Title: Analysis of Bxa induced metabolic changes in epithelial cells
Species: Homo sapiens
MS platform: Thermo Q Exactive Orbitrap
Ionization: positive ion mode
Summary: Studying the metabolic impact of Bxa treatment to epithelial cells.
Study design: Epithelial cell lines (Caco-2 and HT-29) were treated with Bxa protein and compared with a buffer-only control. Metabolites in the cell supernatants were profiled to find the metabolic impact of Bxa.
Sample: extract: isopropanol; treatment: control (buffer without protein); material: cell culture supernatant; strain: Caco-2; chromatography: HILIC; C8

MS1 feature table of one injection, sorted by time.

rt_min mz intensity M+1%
3.41 159.051 9.1e4 -
3.42 115.050 2.8e4 -
3.42 223.988 2.3e4 -
3.45 247.093 3.7e4 12
3.46 137.046 1.8e5 -
3.47 192.052 1.3e5 -
3.47 203.081 1.1e5 -
3.47 209.153 2.9e4 -
3.47 456.126 1.3e5 23
3.47 211.071 8.8e4 -
3.47 120.044 3.3e4 -
3.47 349.095 2.3e4 -
3.50 203.081 1.1e5 -
3.51 196.170 1.9e5 -
3.53 211.189 1.7e5 -
3.53 250.988 1.7e5 -
3.53 307.136 5.4e4 -
3.53 441.133 1.8e4 -
3.54 308.132 1.0e5 9
3.54 312.073 2.0e4 -
3.54 412.106 2.0e4 -
3.54 411.110 1.9e4 -
3.54 285.083 7.1e4 -
3.54 313.092 2.2e4 -
3.55 177.044 1.7e5 -
3.55 207.102 3.0e4 -
3.55 190.957 3.3e4 -
3.57 147.931 6.0e4 -
3.57 80.049 5.5e4 -
3.58 208.099 1.3e5 -
3.58 149.931 5.6e4 -
3.58 439.117 4.6e4 -
3.58 314.088 4.4e4 -
3.58 188.958 4.1e4 -
3.58 177.043 1.9e5 -
3.61 179.041 1.9e5 -
3.65 548.504 5.2e4 40
3.66 124.052 8.3e4 7
3.66 123.060 2.3e4 -
3.70 209.138 2.3e4 -
3.71 394.133 2.4e4 -
3.74 194.070 1.8e4 -
3.77 173.078 1.1e5 -
3.77 123.058 4.5e4 -
3.78 196.170 1.8e5 -
3.78 168.123 9.3e4 -
3.78 424.364 4.5e4 -
3.78 313.105 4.0e4 -
3.78 452.395 2.6e4 -
3.78 400.089 2.0e4 -
3.79 482.406 1.3e5 -
3.79 687.216 4.1e4 32
3.81 173.078 1.1e5 8
3.82 203.081 1.1e5 -
3.82 133.086 2.9e4 -
3.84 89.060 8.2e4 -
3.84 152.100 4.3e4 -
3.85 439.383 2.1e4 -
3.87 196.170 1.8e5 -
3.89 296.115 1.7e5 -
3.89 295.119 4.3e4 -
3.89 515.170 1.2e5 -
3.89 192.052 1.0e5 -
3.89 173.078 7.8e4 -
3.90 158.027 7.0e4 -
3.91 176.071 2.2e4 -
3.92 468.390 6.0e4 -
3.92 121.040 5.9e4 8
3.92 528.180 4.7e4 -
3.92 496.421 4.6e4 -
3.92 664.058 2.0e4 -
3.93 139.050 5.7e4 -
3.93 516.173 2.8e4 -
3.93 146.060 1.8e4 -
3.94 450.322 5.3e4 -
3.94 658.067 4.6e4 -
3.96 432.311 5.9e4 33
3.97 438.379 8.4e4 -
3.97 490.121 2.7e4 -
3.99 192.052 8.4e4 -
4.00 414.301 4.9e4 -
4.01 526.432 1.2e5 -
4.04 196.170 1.7e5 -
4.04 609.058 4.5e4 -
4.04 662.061 4.1e4 -
4.04 179.045 2.1e4 -
4.04 660.064 5.1e4 -
4.05 209.056 9.7e4 -
4.05 540.448 4.9e4 -
4.05 155.045 2.8e4 -
4.06 158.081 4.5e4 -
4.06 301.075 2.9e4 -
4.06 380.049 2.0e4 -
4.06 195.123 1.2e5 -
4.06 246.080 3.0e4 -
4.07 607.061 7.7e4 -
4.07 611.055 1.9e4 -
4.08 603.067 4.2e4 -
4.10 527.435 3.5e4 -
4.10 302.071 1.3e5 -
